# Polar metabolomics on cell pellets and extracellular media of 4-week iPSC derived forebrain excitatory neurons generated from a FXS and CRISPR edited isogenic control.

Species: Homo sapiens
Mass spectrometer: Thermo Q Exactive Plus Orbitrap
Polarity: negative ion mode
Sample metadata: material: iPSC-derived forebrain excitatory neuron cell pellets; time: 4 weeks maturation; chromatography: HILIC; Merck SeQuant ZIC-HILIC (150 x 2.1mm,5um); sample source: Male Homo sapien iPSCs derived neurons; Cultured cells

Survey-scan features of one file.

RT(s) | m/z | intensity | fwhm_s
213 | 153.041 | 1.4e5 | 9
213 | 203.068 | 1.4e5 | 7
213 | 178.081 | 1.4e5 | 10
213 | 235.083 | 1.3e5 | 7
213 | 335.138 | 1.3e5 | 4
213 | 228.100 | 1.3e5 | 4
213 | 294.148 | 1.3e5 | 4
213 | 224.069 | 1.2e5 | 4
213 | 291.112 | 1.2e5 | 10
213 | 275.090 | 1.2e5 | 4
213 | 212.075 | 1.1e5 | 6
213 | 225.098 | 1.1e5 | 4
213 | 244.103 | 1.1e5 | 4
213 | 248.115 | 1.1e5 | 9
213 | 242.080 | 1.0e5 | 4
216 | 240.108 | 9.1e4 | 4
218 | 242.105 | 5.1e5 | 13
218 | 106.043 | 4.7e5 | 7
218 | 251.105 | 4.6e5 | 13
218 | 240.089 | 4.6e5 | 17
218 | 215.068 | 3.7e5 | 29
218 | 141.020 | 3.5e5 | 30
218 | 222.078 | 3.3e5 | 9
218 | 195.067 | 3.3e5 | 17
218 | 258.100 | 2.8e5 | 8
218 | 134.059 | 2.8e5 | 19
218 | 163.069 | 2.8e5 | 9
218 | 202.109 | 2.8e5 | 9
218 | 234.100 | 2.7e5 | 4
218 | 199.081 | 2.6e5 | 24
218 | 226.085 | 2.3e5 | 7
218 | 198.042 | 2.3e5 | 26
218 | 201.041 | 2.3e5 | 39
218 | 108.027 | 2.3e5 | 10
218 | 175.025 | 2.2e5 | 30
218 | 195.052 | 2.2e5 | 16
218 | 129.030 | 2.2e5 | 26
218 | 167.045 | 2.1e5 | 33
218 | 214.092 | 2.0e5 | 10
218 | 181.072 | 2.0e5 | 16
218 | 207.052 | 2.0e5 | 19
218 | 151.025 | 1.9e5 | 24
218 | 178.098 | 1.9e5 | 9
218 | 133.015 | 1.9e5 | 17
218 | 238.110 | 1.8e5 | 13
218 | 233.104 | 1.7e5 | 7
218 | 188.065 | 1.7e5 | 16
218 | 174.049 | 1.5e5 | 6
218 | 293.128 | 1.5e5 | 4
218 | 260.116 | 1.4e5 | 13
218 | 309.122 | 1.4e5 | 4
218 | 306.111 | 1.3e5 | 10
218 | 223.083 | 1.2e5 | 4
218 | 266.080 | 1.2e5 | 4
218 | 295.106 | 1.2e5 | 4
218 | 203.076 | 1.2e5 | 21
218 | 161.035 | 1.2e5 | 6
218 | 229.109 | 1.1e5 | 4
219 | 127.014 | 1.9e5 | 29
219 | 322.142 | 8.1e4 | 9
219 | 245.068 | 8.0e4 | 4
219 | 354.143 | 9.4e4 | 30
222 | 168.066 | 3.1e5 | 14
222 | 219.052 | 1.9e5 | 14
222 | 147.075 | 1.8e5 | 13
222 | 258.111 | 1.2e5 | 4
222 | 151.014 | 1.2e5 | 7
222 | 246.063 | 1.1e5 | 4
222 | 254.069 | 1.1e5 | 4
222 | 247.095 | 1.0e5 | 10
222 | 234.063 | 9.7e4 | 6
222 | 233.079 | 9.2e4 | 4
223 | 209.068 | 1.3e5 | 17
223 | 117.055 | 1.2e5 | 9
225 | 106.036 | 3.5e5 | 7
225 | 120.032 | 2.5e5 | 29
225 | 109.998 | 1.7e5 | 21
225 | 163.069 | 1.7e5 | 24
225 | 102.009 | 1.5e5 | 6
225 | 82.048 | 1.5e5 | 17
225 | 140.034 | 1.1e5 | 11
225 | 224.104 | 9.8e4 | 16
226 | 125.054 | 2.1e5 | 32
226 | 126.066 | 1.8e5 | 9
226 | 245.079 | 1.8e5 | 6
226 | 165.066 | 1.7e5 | 22
226 | 162.959 | 1.6e5 | 16
226 | 101.982 | 1.6e5 | 9
226 | 142.061 | 1.6e5 | 9
226 | 192.041 | 1.6e5 | 32
226 | 107.031 | 1.4e5 | 6
226 | 139.070 | 1.2e5 | 7
226 | 228.100 | 8.6e4 | 4
226 | 236.079 | 8.6e4 | 4
228 | 121.028 | 4.5e5 | 11
229 | 136.990 | 1.1e5 | 6
231 | 100.984 | 1.4e5 | 42
231 | 126.055 | 1.3e5 | 30
231 | 224.069 | 9.6e4 | 13
231 | 247.095 | 9.0e4 | 7
